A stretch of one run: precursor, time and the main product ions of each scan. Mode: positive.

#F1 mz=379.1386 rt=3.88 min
m/e	Abund
199.112	15.8
225.128	15.8
227.107	20.0
241.122	17.5
255.100	19.2
269.117	17.6
273.112	16.4
287.129	15.9
315.123	27.4
316.120	18.9
317.139	16.5
333.135	22.0
343.118	21.4
344.113	16.8
344.152	16.4
345.135	16.6
361.131	47.7
361.172	23.2
362.120	38.0
362.168	36.4
363.148	24.5
379.139	100.0

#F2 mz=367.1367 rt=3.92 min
m/e	Abund
157.101	33.8
173.096	34.2
187.112	35.1
215.107	45.1
229.122	30.9
241.122	29.6
243.101	32.2
257.117	40.6
285.111	37.4
287.128	42.8
303.122	51.7
304.120	43.2
305.139	33.2
321.135	29.5
331.118	51.2
332.113	29.2
333.133	50.3
349.131	80.6
350.125	74.5
350.162	43.7
351.144	65.6
367.139	100.0

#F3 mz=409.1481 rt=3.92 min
m/e	Abund
109.065	17.6
227.106	16.6
241.122	17.6
255.138	18.5
257.117	18.3
283.133	18.8
299.128	23.1
327.123	29.6
329.139	28.0
345.135	29.4
346.131	23.7
347.154	16.5
357.134	17.1
363.147	21.2
364.141	18.0
373.127	31.9
374.122	17.5
375.147	32.8
391.142	41.9
392.132	41.7
393.163	29.7
409.149	100.0

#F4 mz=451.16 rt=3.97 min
m/e	Abund
95.049	21.4
109.065	24.9
187.075	21.1
253.122	24.0
281.116	20.7
295.131	20.6
325.144	21.5
369.134	25.2
371.150	28.4
387.145	31.4
388.141	22.0
389.162	26.2
393.209	40.2
415.139	33.1
416.140	23.1
417.114	21.7
417.161	29.5
433.152	44.1
434.140	42.8
434.191	24.0
447.346	36.7
451.159	100.0

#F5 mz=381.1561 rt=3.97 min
m/e	Abund
215.107	37.4
227.107	32.7
229.122	36.2
257.117	44.7
271.131	33.9
299.127	43.8
301.112	33.4
301.137	34.0
317.139	50.5
318.136	41.5
319.118	31.5
329.138	34.9
345.135	55.0
346.132	38.8
347.110	49.1
347.153	42.7
363.105	38.7
363.148	59.2
364.140	95.8
365.118	51.4
365.161	38.0
381.156	100.0

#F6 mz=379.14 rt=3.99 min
m/e	Abund
157.102	16.5
215.106	15.1
227.106	22.5
229.122	15.7
241.122	17.7
269.117	20.7
297.111	18.6
299.127	17.0
315.122	26.8
316.122	21.4
317.140	16.1
333.135	18.0
334.130	16.2
343.119	18.6
344.113	18.2
345.135	17.0
361.131	41.8
361.175	17.5
362.121	36.0
362.165	29.5
363.149	19.2
379.139	100.0

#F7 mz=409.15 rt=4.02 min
m/e	Abund
171.117	19.4
211.113	19.1
283.132	19.7
285.112	20.5
285.148	18.6
299.127	22.4
301.143	18.8
327.123	25.4
329.138	24.8
345.133	33.6
346.130	23.5
347.150	21.0
357.135	23.5
363.146	20.3
373.127	24.9
375.103	19.7
375.147	29.2
391.140	41.6
392.130	44.2
392.184	19.9
393.162	26.9
409.147	100.0

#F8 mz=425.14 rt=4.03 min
m/e	Abund
227.107	36.2
253.122	33.3
255.100	32.6
257.117	34.3
271.133	30.1
273.112	30.7
285.112	34.5
299.127	47.2
315.123	39.9
327.122	46.6
343.117	34.1
345.134	63.8
361.128	41.4
362.121	29.3
363.145	57.5
373.128	71.3
389.116	33.9
391.140	100.0
407.130	36.1
408.120	29.7
408.178	37.6
409.152	60.7

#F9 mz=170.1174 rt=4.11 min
m/e	Abund
79.054	40.7
81.070	14.5
83.086	65.1
86.060	12.8
89.071	13.6
93.070	19.5
97.101	100.0
98.104	9.3
100.112	21.6
107.086	92.7
108.089	10.9
109.101	10.6
111.080	7.7
124.112	46.5
125.096	96.3
126.099	11.6
135.080	41.6
142.123	31.1
142.146	7.7
152.107	9.4
153.091	20.0
170.118	64.0

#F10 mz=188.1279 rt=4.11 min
m/e	Abund
79.054	7.7
81.070	3.0
83.086	13.0
93.070	5.1
97.101	27.7
98.104	2.4
100.112	2.9
107.086	34.2
108.089	3.9
109.101	2.4
124.112	15.6
125.096	39.7
126.099	5.1
135.080	28.0
136.084	3.8
142.123	20.5
152.107	8.1
153.091	19.0
154.094	2.8
170.118	100.0
171.102	3.9
171.121	15.3

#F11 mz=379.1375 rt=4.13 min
m/e	Abund
157.101	18.9
171.117	16.0
227.107	21.4
241.122	17.1
269.117	21.5
273.111	18.5
287.128	22.3
297.112	17.1
299.128	17.6
315.123	33.3
315.159	17.9
317.140	24.8
333.134	26.3
334.132	22.6
343.117	16.4
345.136	18.7
361.132	35.6
361.176	21.7
362.125	30.2
362.162	39.9
363.144	28.1
379.138	100.0

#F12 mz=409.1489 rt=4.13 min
m/e	Abund
227.108	17.9
239.108	19.5
241.122	22.6
255.138	17.2
257.117	19.0
283.132	22.1
299.127	23.2
301.143	16.7
311.127	18.5
327.122	22.1
329.138	32.3
345.135	31.3
347.150	24.0
357.134	21.2
363.146	20.0
373.127	28.6
374.123	21.9
375.146	38.6
391.139	39.3
392.130	32.6
393.159	37.4
409.147	100.0

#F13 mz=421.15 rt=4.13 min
m/e	Abund
83.049	9.7
95.049	12.6
109.065	9.2
157.102	11.2
159.080	10.0
216.174	16.0
311.127	10.1
313.143	9.2
329.137	11.1
357.135	16.6
358.130	12.2
359.152	11.3
376.139	11.6
385.126	13.5
386.125	11.0
387.147	9.2
403.136	22.9
403.182	11.3
404.130	20.3
404.185	13.6
405.160	16.5
421.149	100.0

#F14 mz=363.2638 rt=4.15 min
m/e	Abund
93.070	1.4
95.049	1.5
109.065	1.4
119.085	1.6
145.101	1.3
173.096	1.4
211.113	1.6
215.107	1.4
229.123	1.5
257.118	1.5
264.196	1.6
271.133	1.5
299.129	2.3
300.126	1.8
317.142	2.1
318.137	2.3
328.121	1.7
345.137	3.4
346.131	4.4
346.169	2.2
347.155	1.3
363.265	100.0

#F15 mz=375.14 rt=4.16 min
m/e	Abund
97.065	54.7
105.070	55.0
109.065	46.8
123.080	46.8
125.060	48.4
137.060	49.5
151.076	52.0
173.096	47.9
177.091	55.3
203.107	59.4
235.097	48.2
277.107	76.4
295.116	97.3
313.124	62.0
323.112	92.1
329.140	63.3
330.134	56.8
340.151	45.7
341.124	99.1
357.136	69.3
358.130	100.0
358.169	57.8

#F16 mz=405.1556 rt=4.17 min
m/e	Abund
95.049	11.4
107.086	13.5
109.065	11.8
123.080	10.4
145.101	9.9
161.096	9.7
163.075	12.0
169.101	9.8
173.096	11.1
225.127	11.5
325.130	10.2
341.140	11.7
342.136	11.9
353.123	20.4
359.151	11.3
360.149	12.6
369.135	9.7
371.133	12.4
387.147	22.9
388.138	25.1
388.188	13.9
405.155	100.0

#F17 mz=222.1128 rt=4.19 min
m/e	Abund
91.054	6.1
109.065	5.5
119.049	12.9
121.101	5.9
131.086	5.4
135.081	6.5
149.096	10.5
159.081	5.4
159.117	5.6
163.039	8.3
163.075	8.9
163.112	9.9
176.980	6.1
177.091	15.2
178.123	19.4
194.117	9.3
199.996	7.0
204.101	12.5
204.139	6.0
205.084	8.4
206.118	6.4
222.113	100.0

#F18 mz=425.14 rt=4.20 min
m/e	Abund
227.107	31.9
241.123	32.9
253.122	24.4
271.132	29.8
273.111	24.8
281.116	24.7
283.132	31.1
299.127	38.9
301.143	25.8
315.122	26.6
317.139	26.9
327.122	44.3
345.133	57.7
361.126	33.5
363.145	41.0
373.128	54.2
389.117	33.1
390.163	30.1
391.139	100.0
407.128	31.2
408.175	29.4
409.151	55.0

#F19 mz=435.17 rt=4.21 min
m/e	Abund
93.070	15.8
123.080	14.3
151.076	14.0
157.101	16.1
171.117	15.1
173.096	13.3
185.096	13.7
241.122	13.6
311.127	13.5
354.136	14.7
371.149	20.6
372.148	18.8
373.165	19.0
390.159	16.2
399.145	14.1
400.136	20.8
401.168	19.9
417.114	16.3
417.161	34.3
418.149	35.4
419.178	15.5
435.172	100.0

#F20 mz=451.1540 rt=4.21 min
m/e	Abund
109.065	25.8
174.076	26.1
189.093	23.0
253.122	23.6
279.137	22.2
281.118	22.3
325.144	25.5
327.122	26.0
369.133	24.6
371.148	27.0
387.146	32.0
388.144	25.9
399.146	22.9
415.134	32.6
416.137	25.2
417.159	48.3
433.153	42.1
434.142	50.2
435.127	27.4
435.172	24.1
447.345	44.8
451.158	100.0

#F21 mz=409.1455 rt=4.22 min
m/e	Abund
157.101	18.7
239.107	18.3
255.138	20.4
271.133	18.2
299.127	23.6
301.143	19.0
311.127	19.5
327.122	18.8
329.138	32.4
345.134	28.1
346.131	18.7
347.150	30.7
357.133	20.2
363.143	19.3
373.127	21.5
374.124	19.7
375.145	48.4
391.137	34.4
392.130	27.7
392.181	21.9
393.159	31.2
409.146	100.0

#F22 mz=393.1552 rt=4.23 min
m/e	Abund
159.080	14.7
199.112	13.2
211.112	12.8
213.128	15.0
215.107	13.7
241.123	12.9
269.117	14.1
283.132	14.6
311.127	17.0
313.142	15.0
329.139	25.3
330.136	16.0
347.151	12.7
348.147	16.9
357.134	18.4
358.129	14.4
359.111	12.6
359.153	15.6
375.146	34.1
376.140	34.8
377.166	15.9
393.154	100.0

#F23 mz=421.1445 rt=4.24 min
m/e	Abund
95.049	15.9
107.086	12.5
211.112	12.7
227.108	17.0
251.107	12.3
269.117	15.4
329.139	14.6
339.123	13.0
339.158	13.5
341.139	15.2
357.133	22.5
358.132	13.0
359.149	17.2
375.144	18.3
376.142	13.0
386.162	15.7
387.143	16.6
403.137	36.8
404.129	31.5
404.178	14.0
405.160	16.2
421.148	100.0

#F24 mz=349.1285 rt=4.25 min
m/e	Abund
109.065	13.6
145.101	12.0
157.101	12.9
159.080	12.2
171.117	13.8
215.107	15.0
225.129	11.7
229.121	14.4
239.108	11.6
257.117	15.1
285.115	16.3
285.148	14.6
287.134	16.5
303.124	15.9
304.120	16.1
313.144	12.6
331.119	22.7
331.156	16.5
332.114	20.2
332.151	28.2
333.141	13.1
349.128	100.0

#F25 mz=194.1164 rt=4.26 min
m/e	Abund
79.054	1.6
91.054	1.9
93.070	2.9
95.049	2.2
107.049	4.5
107.086	4.5
121.065	1.8
121.101	2.6
131.085	2.1
135.044	49.3
135.080	4.4
135.117	1.7
136.047	4.9
137.060	1.9
149.059	1.7
149.096	8.4
153.091	1.7
176.071	1.9
176.107	2.0
177.090	4.5
178.087	1.9
194.117	100.0

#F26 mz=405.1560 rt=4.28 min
m/e	Abund
83.049	8.8
95.049	12.8
107.085	10.0
109.065	13.0
119.086	10.1
135.080	8.9
145.101	9.3
151.076	9.2
163.075	8.9
173.096	8.8
189.091	8.7
197.096	9.6
253.122	11.2
295.132	9.1
341.140	12.8
342.138	11.1
353.123	10.6
362.233	17.7
387.146	24.4
388.137	24.1
388.183	12.3
405.155	100.0

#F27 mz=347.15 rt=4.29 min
m/e	Abund
83.049	13.4
107.086	12.4
119.086	16.7
135.080	12.2
157.101	13.4
161.096	15.2
169.101	13.8
171.117	14.7
173.096	12.9
183.117	13.8
189.091	12.1
227.107	13.0
241.122	16.0
283.133	18.1
284.130	12.6
295.117	13.5
301.145	17.1
302.141	13.4
313.128	15.1
329.140	26.5
330.136	30.6
347.152	100.0

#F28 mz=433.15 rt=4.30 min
m/e	Abund
83.050	12.7
99.044	11.3
105.070	10.6
109.065	15.1
111.044	12.3
135.080	11.7
161.096	10.4
163.075	13.0
175.076	10.2
177.091	9.8
185.097	10.3
189.091	12.0
335.111	15.0
353.124	13.2
363.144	13.5
371.141	12.2
381.154	11.4
387.144	10.0
415.138	17.7
416.134	13.3
416.183	15.6
433.146	100.0

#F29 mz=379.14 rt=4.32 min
m/e	Abund
185.096	14.8
227.107	15.4
241.121	16.0
269.117	16.4
271.132	16.7
287.128	15.4
297.111	16.8
297.148	15.2
315.123	26.3
315.159	18.0
316.157	17.1
317.138	18.8
333.133	21.9
334.169	14.6
344.153	15.8
345.134	19.6
361.126	32.6
361.173	18.2
362.119	22.4
362.164	28.3
363.144	26.4
379.138	100.0

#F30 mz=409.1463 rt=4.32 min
m/e	Abund
241.123	29.1
253.122	24.4
257.117	28.9
283.132	28.3
299.128	30.4
301.143	26.5
311.127	25.5
327.122	33.0
329.138	48.8
345.134	39.1
346.132	27.3
347.150	31.9
357.134	37.1
363.145	27.9
373.126	30.4
374.121	27.3
375.145	60.3
391.136	42.5
392.129	40.7
392.181	30.7
393.158	51.2
409.144	100.0

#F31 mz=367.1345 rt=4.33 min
m/e	Abund
157.101	39.7
171.117	36.0
173.096	35.7
215.107	56.6
229.122	42.0
241.123	38.9
243.138	36.4
257.117	47.8
259.133	35.8
275.128	36.7
285.112	43.8
287.127	66.4
303.123	61.1
305.138	49.6
315.122	46.9
322.137	86.7
333.133	71.6
349.129	61.9
350.126	54.2
350.163	58.5
351.145	70.2
367.138	100.0

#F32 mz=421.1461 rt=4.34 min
m/e	Abund
95.049	12.7
135.080	11.5
157.101	13.3
159.081	13.6
185.096	14.4
241.122	11.1
255.102	11.3
267.138	11.4
283.133	11.7
311.127	17.0
313.143	14.7
339.123	13.0
341.138	13.3
357.132	16.9
359.151	16.0
375.145	14.1
387.145	13.5
403.138	35.8
404.127	20.3
404.181	15.8
405.157	12.7
421.148	100.0

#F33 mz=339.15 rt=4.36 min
m/e	Abund
159.117	56.6
173.096	45.7
187.112	62.2
203.107	53.9
215.107	67.2
229.122	49.2
231.102	47.0
233.116	47.1
257.117	47.8
259.134	47.3
275.127	80.4
276.124	81.6
277.144	58.1
294.135	57.6
303.122	65.8
305.102	43.9
305.138	58.0
321.135	84.6
322.129	100.0
322.165	44.9
323.113	44.9
323.150	76.8

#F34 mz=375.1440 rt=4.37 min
m/e	Abund
83.049	9.3
95.049	10.1
107.086	9.2
137.060	9.5
139.075	10.4
145.101	9.6
157.101	8.9
191.106	9.4
203.106	9.8
277.106	10.3
295.117	19.2
311.126	11.3
323.111	18.0
323.148	11.4
329.140	13.2
330.136	11.3
341.122	22.9
341.159	9.7
357.138	12.3
358.128	20.3
358.168	9.9
375.144	100.0

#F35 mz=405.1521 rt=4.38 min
m/e	Abund
81.070	9.4
83.049	9.2
95.049	12.3
107.086	9.4
109.065	10.8
125.060	9.6
147.080	9.1
159.080	9.2
211.112	9.3
225.127	9.3
236.149	11.7
267.137	9.3
295.132	10.9
299.128	9.3
341.142	13.2
353.122	9.9
359.151	12.3
369.132	10.1
387.143	26.8
388.141	19.7
388.182	9.9
405.154	100.0

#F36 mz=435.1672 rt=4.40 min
m/e	Abund
83.050	11.9
95.049	12.7
105.070	13.0
107.086	12.0
109.065	12.8
149.024	11.3
163.076	11.4
173.096	12.4
177.091	11.0
197.096	11.3
213.091	11.5
253.122	12.9
311.127	11.6
353.141	14.0
371.151	17.5
399.147	16.1
400.143	12.1
401.162	13.3
417.156	31.4
418.145	19.7
418.193	11.2
435.168	100.0

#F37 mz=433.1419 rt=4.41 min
m/e	Abund
97.065	12.5
109.065	16.9
111.081	9.1
121.065	9.3
123.080	10.5
135.080	11.2
151.076	9.8
161.096	9.7
163.075	10.5
173.096	9.9
353.124	13.1
369.132	9.4
370.170	9.2
371.145	9.8
380.144	9.1
381.154	10.4
398.160	12.7
415.134	13.9
416.134	11.5
416.183	13.8
416.246	9.2
433.145	100.0

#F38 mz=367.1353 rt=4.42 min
m/e	Abund
171.117	34.7
173.096	32.8
187.111	31.8
213.127	32.7
215.107	38.1
229.122	38.8
241.122	35.7
257.117	39.9
259.132	38.1
285.112	34.7
287.127	48.3
303.122	55.2
305.138	48.9
315.122	41.0
321.132	40.7
331.154	34.2
333.133	81.1
349.129	60.6
350.125	46.6
350.162	48.8
351.144	84.7
367.137	100.0

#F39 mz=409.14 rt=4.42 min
m/e	Abund
109.065	19.5
241.123	19.7
255.137	19.3
257.117	24.0
283.132	23.5
285.111	19.7
299.127	27.2
301.143	22.4
327.123	22.7
329.138	31.5
345.134	35.0
347.150	26.1
357.131	27.8
363.145	19.4
373.128	24.7
374.124	23.4
375.144	39.1
391.136	30.4
392.130	33.2
392.183	21.1
393.157	48.6
409.145	100.0

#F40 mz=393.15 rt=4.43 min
m/e	Abund
157.101	11.7
187.112	12.0
199.111	13.0
241.122	12.7
269.117	12.5
283.132	12.2
311.127	13.8
313.143	15.9
329.139	23.4
330.137	14.8
331.153	11.8
347.151	14.3
348.145	12.0
357.134	14.1
358.130	11.2
359.111	12.5
359.151	15.4
375.144	29.7
376.138	29.3
376.185	13.8
377.165	14.6
393.154	100.0

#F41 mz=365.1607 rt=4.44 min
m/e	Abund
171.117	23.6
185.096	22.1
203.107	20.6
213.127	23.5
229.123	22.2
241.122	20.8
255.139	24.4
283.133	26.5
301.107	24.6
301.143	33.0
302.141	27.8
303.122	20.4
319.117	23.9
320.151	30.0
329.140	31.1
330.137	22.4
331.118	24.2
347.113	30.2
347.151	45.9
348.146	63.2
349.127	29.4
365.161	100.0

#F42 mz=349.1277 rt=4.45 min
m/e	Abund
147.080	12.9
157.101	13.2
169.101	14.1
171.116	13.0
173.096	15.2
215.106	18.0
229.122	14.2
241.122	12.8
243.138	13.4
257.117	17.8
285.112	19.8
285.148	21.8
303.123	19.2
303.159	14.0
304.155	17.6
313.144	16.2
314.139	14.1
331.123	23.5
331.154	27.6
332.117	19.1
332.150	27.8
349.127	100.0

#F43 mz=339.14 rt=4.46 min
m/e	Abund
173.096	31.2
187.112	33.9
189.091	35.7
203.107	33.3
215.107	40.6
229.122	40.1
231.138	31.3
233.116	34.4
247.132	31.8
275.128	65.3
276.126	38.2
287.128	32.3
294.136	35.0
303.123	42.2
305.102	31.0
305.138	50.0
321.134	62.4
322.130	80.6
322.166	37.7
323.112	31.1
323.150	43.6
339.143	100.0

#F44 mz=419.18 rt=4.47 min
m/e	Abund
83.049	34.7
95.049	39.6
97.065	33.1
107.086	35.7
109.065	45.7
119.085	48.5
123.080	32.6
135.080	33.5
143.085	32.1
173.096	39.3
175.075	34.8
215.107	33.2
286.180	100.0
355.153	44.0
356.151	38.1
367.139	52.0
373.128	35.4
379.138	33.1
401.122	42.4
401.165	69.0
402.156	71.6
403.144	33.6

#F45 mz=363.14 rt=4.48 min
m/e	Abund
157.101	13.4
171.117	13.5
173.096	12.0
187.111	10.7
211.113	15.6
225.130	12.5
229.122	11.8
239.107	12.9
253.123	11.7
255.138	13.9
271.132	14.1
299.128	22.8
299.164	11.0
300.126	13.9
317.140	19.2
318.136	18.0
327.159	10.8
345.136	32.6
345.177	12.0
346.128	21.2
346.170	17.5
363.144	100.0

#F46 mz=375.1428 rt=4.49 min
m/e	Abund
95.049	10.8
107.085	10.2
109.065	13.0
123.080	10.6
147.081	9.2
151.075	9.9
161.096	9.4
189.091	9.5
215.107	9.9
241.122	9.8
295.118	18.0
311.128	12.8
313.126	11.9
323.112	15.3
323.149	11.5
331.159	9.3
341.123	16.8
357.135	20.8
357.175	9.6
358.127	14.1
358.169	12.5
375.144	100.0

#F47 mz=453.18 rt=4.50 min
m/e	Abund
100.112	45.7
119.086	41.3
209.165	56.5
327.127	40.1
327.154	40.7
355.154	65.0
371.150	44.2
373.124	58.2
373.169	58.2
391.136	42.8
391.180	44.7
401.115	52.9
401.166	40.5
417.155	40.1
419.124	100.0
419.175	44.3
435.169	43.5
435.335	41.5
436.166	45.0
437.137	62.3
447.347	66.9
453.174	99.0

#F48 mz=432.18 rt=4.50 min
m/e	Abund
87.044	100.0
93.070	42.8
95.049	53.6
105.070	41.7
107.086	48.8
109.065	42.6
135.080	37.9
189.091	38.5
199.112	46.2
227.107	38.0
273.113	39.3
281.115	39.2
315.122	50.6
333.135	65.7
351.147	65.4
361.128	44.7
369.155	41.4
379.137	97.4
387.145	47.4
397.154	83.3
415.132	97.5
415.183	45.4

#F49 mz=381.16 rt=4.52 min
m/e	Abund
215.107	48.0
229.122	53.1
257.117	61.7
271.133	67.0
273.148	51.2
283.133	60.7
289.143	52.9
299.127	78.5
301.143	87.1
317.139	84.4
318.137	49.0
319.154	73.4
329.138	75.3
335.151	53.5
345.133	75.6
346.132	62.6
347.112	66.0
347.150	100.0
363.144	90.8
364.138	81.7
365.122	69.5
365.161	85.3

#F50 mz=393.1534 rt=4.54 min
m/e	Abund
89.060	12.5
109.065	13.1
171.117	12.1
227.107	12.1
241.123	15.5
267.138	13.1
269.117	14.5
283.133	16.5
287.128	12.8
301.143	16.6
313.143	21.6
329.138	23.4
330.138	16.7
331.155	13.2
347.150	16.7
348.148	12.0
357.134	22.5
359.150	24.0
375.146	35.9
376.138	27.1
377.163	23.7
393.154	100.0

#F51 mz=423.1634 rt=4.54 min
m/e	Abund
215.107	26.6
253.122	27.7
271.132	25.0
297.147	23.4
299.128	22.8
313.143	25.2
325.143	23.0
341.138	30.5
343.154	35.8
359.149	29.6
360.148	25.6
361.169	26.3
371.150	26.3
387.144	32.1
388.139	33.6
389.115	38.0
389.166	40.1
405.157	46.6
406.149	45.0
407.124	24.1
407.180	33.4
423.163	100.0

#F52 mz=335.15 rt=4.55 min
m/e	Abund
89.060	37.3
133.086	21.5
157.101	14.3
171.116	13.5
187.112	13.5
197.132	13.3
201.091	13.3
211.112	14.4
215.106	13.9
225.128	14.1
229.122	18.5
243.136	14.1
271.133	27.0
289.145	19.7
290.140	18.8
299.128	15.4
303.132	13.2
317.104	17.5
317.142	23.7
318.135	33.2
318.170	16.1
335.150	100.0

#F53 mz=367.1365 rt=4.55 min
m/e	Abund
187.112	28.5
215.107	34.7
229.123	38.3
241.122	32.7
243.102	29.9
243.138	31.0
257.117	34.3
259.133	38.7
285.112	33.1
287.127	57.5
303.122	54.6
305.138	44.5
315.122	40.3
321.133	47.6
331.118	39.0
333.133	83.3
349.129	64.6
349.168	31.7
350.122	30.2
350.165	43.4
351.144	81.1
367.137	100.0

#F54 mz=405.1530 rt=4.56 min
m/e	Abund
93.070	8.3
95.049	8.0
105.070	10.3
107.085	10.4
109.065	10.8
147.080	9.0
161.096	10.7
163.075	10.0
216.175	12.0
267.137	8.6
295.131	10.8
313.143	9.9
323.128	8.9
341.138	12.9
343.153	10.3
359.150	12.3
360.147	10.7
369.134	8.6
387.143	22.3
388.140	11.7
388.180	15.8
405.153	100.0

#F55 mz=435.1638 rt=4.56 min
m/e	Abund
83.049	14.6
95.049	11.6
109.065	10.8
119.086	14.0
145.101	10.5
147.080	11.8
173.096	10.0
227.106	11.8
237.127	10.6
283.132	9.8
307.132	10.0
355.153	11.4
371.150	13.3
372.148	13.1
373.166	10.3
399.147	10.6
400.142	13.3
417.155	27.1
418.148	20.2
419.132	10.5
419.174	11.6
435.165	100.0

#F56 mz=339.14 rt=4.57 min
m/e	Abund
159.117	30.5
173.096	34.4
177.091	31.5
187.112	35.5
203.106	30.1
215.107	50.5
229.122	35.8
233.116	32.2
257.118	40.5
259.132	44.4
275.127	60.6
293.138	36.1
294.134	29.8
303.122	48.3
304.121	32.3
305.138	45.5
321.134	58.8
322.130	64.5
322.166	34.7
323.112	30.4
323.149	48.1
339.142	100.0

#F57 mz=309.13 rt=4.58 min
m/e	Abund
131.085	22.0
133.101	24.3
145.101	23.6
147.080	22.5
157.101	23.8
159.117	24.5
161.096	29.4
175.111	27.7
203.107	32.7
217.122	33.0
231.100	22.6
245.116	43.3
246.112	31.2
263.129	26.0
264.124	32.7
265.154	31.1
273.112	25.3
291.124	52.9
292.118	63.0
292.155	38.5
293.141	27.9
309.133	100.0

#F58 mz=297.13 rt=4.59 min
m/e	Abund
95.049	32.5
107.086	39.6
119.086	42.3
145.101	40.6
163.112	40.0
173.096	45.6
177.091	39.1
187.112	32.7
191.106	60.3
205.121	34.6
215.106	34.4
217.123	46.7
233.117	53.0
235.133	41.5
251.127	39.2
261.110	46.9
263.128	49.9
279.123	66.1
280.120	61.8
280.156	35.9
281.138	75.0
297.130	100.0

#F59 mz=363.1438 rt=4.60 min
m/e	Abund
107.085	11.4
157.101	12.7
171.117	11.8
173.096	12.2
183.116	10.9
199.112	10.7
215.107	11.2
229.121	12.6
243.138	10.3
257.115	14.3
271.133	17.3
281.118	10.4
299.128	22.0
317.139	19.8
318.136	17.1
327.122	11.6
327.154	12.5
345.135	27.4
345.172	12.3
346.131	21.4
346.168	23.9
363.144	100.0

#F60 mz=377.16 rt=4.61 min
m/e	Abund
83.049	9.3
109.065	9.3
119.085	11.9
157.102	10.7
171.117	9.7
183.116	10.8
211.112	9.3
215.107	10.4
225.128	11.3
267.137	11.1
285.147	9.4
295.132	11.7
313.143	17.6
314.142	9.7
331.156	11.1
332.153	13.1
341.140	13.4
342.134	9.2
359.112	9.4
359.151	27.2
360.146	26.9
377.160	100.0

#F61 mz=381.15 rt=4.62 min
m/e	Abund
213.128	35.4
215.107	38.9
229.122	46.9
255.138	38.3
257.117	38.6
271.132	42.0
283.132	34.8
299.128	42.5
301.143	58.7
317.139	59.5
318.138	38.0
319.117	35.2
319.154	41.5
329.138	48.0
345.135	48.2
347.112	48.4
347.149	81.5
363.145	69.6
364.139	52.3
365.123	55.2
365.160	72.2
381.153	100.0

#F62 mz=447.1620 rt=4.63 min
m/e	Abund
83.049	11.5
93.070	14.1
95.049	15.7
95.086	11.4
107.086	11.7
109.065	21.7
113.060	18.0
119.086	15.6
123.081	12.6
135.080	13.2
139.075	11.6
151.076	12.0
163.076	11.9
167.070	11.4
367.141	18.6
377.162	11.7
385.162	11.7
395.127	24.8
401.162	12.4
429.157	18.3
430.149	21.1
447.167	100.0

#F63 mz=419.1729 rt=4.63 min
m/e	Abund
83.049	9.4
93.070	10.3
95.049	10.8
97.065	8.7
99.044	9.1
109.065	14.8
123.080	9.7
161.096	8.4
163.075	8.4
189.091	8.3
215.107	9.4
239.107	9.6
295.132	8.9
355.155	8.5
366.130	8.6
367.140	13.8
373.166	10.1
383.150	10.1
384.145	8.6
401.165	22.0
402.156	22.3
419.172	100.0

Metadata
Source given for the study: environmental samples
Mass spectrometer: Q Exactive
Preparation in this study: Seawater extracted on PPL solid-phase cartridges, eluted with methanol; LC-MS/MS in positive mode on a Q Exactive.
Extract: PPL solid-phase extraction
Method: positive mode
Material: seawater dissolved organic matter
Title: Marine DOM Hawaii K-Bay Survey
